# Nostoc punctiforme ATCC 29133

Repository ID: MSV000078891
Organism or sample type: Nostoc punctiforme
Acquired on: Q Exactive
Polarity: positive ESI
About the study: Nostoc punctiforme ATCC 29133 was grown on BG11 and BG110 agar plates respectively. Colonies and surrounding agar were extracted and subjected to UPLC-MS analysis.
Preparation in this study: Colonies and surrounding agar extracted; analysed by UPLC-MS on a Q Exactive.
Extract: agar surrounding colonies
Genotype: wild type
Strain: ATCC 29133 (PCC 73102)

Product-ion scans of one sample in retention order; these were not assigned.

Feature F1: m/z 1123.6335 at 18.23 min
311.2556/3 | 335.2565/2 | 337.2714/3 | 843.3955/8 | 844.4001/3 | 845.4090/12 | 846.4190/3 | 937.5831/2 | 961.5817/2 | 1123.6340/100

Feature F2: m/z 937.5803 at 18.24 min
655.3249/3 | 656.3291/2 | 657.3417/17 | 658.3459/6 | 683.3568/8 | 684.3649/3 | 775.5311/2 | 776.5335/1 | 935.5660/14 | 937.5807/100

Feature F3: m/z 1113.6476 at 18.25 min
773.5148/4 | 774.5175/2 | 833.4098/12 | 834.4122/6 | 835.4226/5 | 857.4058/3 | 858.4145/2 | 859.4217/3 | 1111.6345/22 | 1113.6477/100

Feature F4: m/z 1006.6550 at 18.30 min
259.1680/100 | 321.1314/39 | 377.1937/42 | 415.1731/57 | 469.1835/28 | 471.2356/32 | 487.1938/68 | 599.3191/31 | 635.2455/77 | 636.2471/30

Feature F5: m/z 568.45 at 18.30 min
81.0702/3 | 101.0709/4 | 107.9667/4 | 123.1166/28 | 311.2923/9 | 328.3199/4 | 368.3505/100 | 369.3539/26 | 394.3664/4 | 568.4554/34

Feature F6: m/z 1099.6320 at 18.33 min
775.5262/1 | 819.3934/10 | 820.3966/5 | 821.4100/5 | 822.4139/2 | 843.3898/2 | 845.4100/4 | 937.5847/2 | 1097.6177/24 | 1099.6327/100

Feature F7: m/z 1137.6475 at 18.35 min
259.1682/9 | 563.2252/39 | 619.2878/18 | 675.3494/18 | 729.2875/7 | 731.4113/21 | 787.4747/8 | 857.4100/8 | 859.4241/12 | 1137.6493/100

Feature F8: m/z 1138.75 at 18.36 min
219.1730/18 | 563.2249/100 | 564.2284/29 | 619.2874/43 | 675.3494/48 | 676.3528/17 | 731.4110/47 | 732.4147/23 | 843.5353/15 | 859.4235/23

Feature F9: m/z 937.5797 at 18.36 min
655.3276/5 | 656.3326/3 | 657.3429/18 | 658.3450/6 | 681.3433/1 | 683.3579/8 | 684.3656/3 | 775.5296/2 | 935.5656/31 | 937.5801/100

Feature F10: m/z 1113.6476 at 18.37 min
773.5128/6 | 774.5149/4 | 775.5192/2 | 833.4096/11 | 834.4148/6 | 835.4223/5 | 857.4136/3 | 859.4239/4 | 1111.6345/20 | 1113.6478/100

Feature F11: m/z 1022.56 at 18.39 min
107.9668/3 | 655.3290/2 | 657.3429/7 | 658.3454/2 | 683.3627/3 | 935.5658/34 | 936.5688/39 | 937.5800/100 | 938.5837/52 | 939.5839/5

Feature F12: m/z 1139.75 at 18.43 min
219.1733/21 | 563.2251/100 | 564.2283/41 | 619.2870/47 | 620.2904/21 | 675.3499/49 | 676.3528/24 | 731.4107/52 | 732.4150/29 | 1137.6495/65

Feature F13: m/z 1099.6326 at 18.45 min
773.5140/2 | 819.3950/10 | 820.3984/4 | 821.4078/4 | 822.4140/1 | 843.3920/2 | 845.4067/3 | 937.5889/2 | 1097.6182/21 | 1099.6332/100

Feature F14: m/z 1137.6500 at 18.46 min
259.1680/13 | 563.2250/54 | 619.2871/24 | 675.3494/27 | 729.2867/10 | 731.4116/32 | 787.4739/12 | 843.5375/9 | 859.4263/12 | 1137.6493/100

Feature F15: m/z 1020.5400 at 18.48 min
655.3268/4 | 657.3409/3 | 683.3560/2 | 935.5655/100 | 936.5687/57 | 937.5790/21

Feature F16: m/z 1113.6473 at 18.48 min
773.5134/6 | 774.5178/5 | 775.5241/3 | 833.4097/11 | 834.4145/5 | 835.4246/4 | 857.4146/2 | 859.4297/3 | 1111.6337/21 | 1113.6477/100

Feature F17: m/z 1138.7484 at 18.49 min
219.1734/20 | 563.2252/100 | 564.2283/32 | 619.2872/46 | 620.2906/16 | 675.3498/52 | 676.3520/19 | 731.4118/53 | 732.4152/22 | 787.4738/18

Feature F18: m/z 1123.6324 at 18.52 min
168.0753/3 | 311.2578/3 | 337.2723/3 | 773.5162/5 | 774.5175/3 | 843.3951/9 | 844.4000/3 | 845.4091/12 | 846.4191/4 | 1123.6345/100

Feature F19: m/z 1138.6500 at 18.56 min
219.1733/20 | 563.2252/100 | 564.2283/26 | 619.2876/46 | 675.3497/48 | 676.3530/18 | 731.4116/50 | 732.4146/22 | 787.4740/20 | 1138.6521/72

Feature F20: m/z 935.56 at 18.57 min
311.2574/3 | 337.2718/3 | 574.4884/3 | 655.3279/12 | 656.3337/4 | 657.3421/10 | 681.3470/2 | 683.3555/5 | 773.5154/3 | 935.5657/100

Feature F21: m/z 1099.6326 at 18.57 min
773.5142/3 | 774.5154/1 | 819.3937/10 | 820.3958/4 | 821.4073/4 | 843.3912/3 | 845.4104/3 | 937.5878/1 | 1097.6174/18 | 1099.6327/100

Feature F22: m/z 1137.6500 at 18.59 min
219.1734/13 | 259.1681/19 | 563.2252/82 | 619.2874/36 | 675.3496/40 | 729.2866/13 | 731.4119/45 | 787.4743/16 | 843.5366/15 | 1137.6493/100

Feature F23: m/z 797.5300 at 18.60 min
73.0289/11 | 195.0021/100 | 309.2416/8 | 311.2569/14 | 335.2562/10 | 337.2714/6 | 519.2906/12 | 571.4680/6 | 603.5347/10 | 625.5125/5

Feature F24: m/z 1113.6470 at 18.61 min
773.5129/11 | 774.5178/6 | 775.5253/3 | 833.4097/12 | 834.4121/6 | 835.4241/5 | 857.4089/3 | 859.4249/4 | 1111.6339/21 | 1113.6483/100

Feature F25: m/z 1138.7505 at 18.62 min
219.1733/20 | 563.2252/100 | 564.2288/30 | 619.2872/47 | 620.2910/16 | 675.3494/47 | 676.3523/18 | 731.4117/51 | 732.4148/24 | 787.4755/18

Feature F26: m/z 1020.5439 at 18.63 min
655.3263/3 | 657.3423/4 | 935.5657/100 | 936.5690/59 | 937.5778/15

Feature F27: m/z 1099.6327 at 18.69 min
773.5134/3 | 775.5265/2 | 819.3953/10 | 820.3977/5 | 821.4084/4 | 845.4103/4 | 846.4077/2 | 937.5819/2 | 1097.6173/14 | 1099.6327/100

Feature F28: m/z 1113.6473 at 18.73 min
773.5132/13 | 774.5179/10 | 775.5262/4 | 833.4095/11 | 834.4139/6 | 835.4224/5 | 857.4075/3 | 859.4297/4 | 1111.6337/21 | 1113.6479/100

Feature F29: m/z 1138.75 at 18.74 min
219.1735/18 | 563.2252/100 | 564.2285/30 | 619.2874/45 | 675.3497/46 | 676.3531/19 | 731.4117/50 | 732.4152/22 | 787.4747/19 | 843.5363/16

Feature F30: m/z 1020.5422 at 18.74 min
655.3289/3 | 657.3434/5 | 935.5657/100 | 936.5690/60 | 937.5759/11
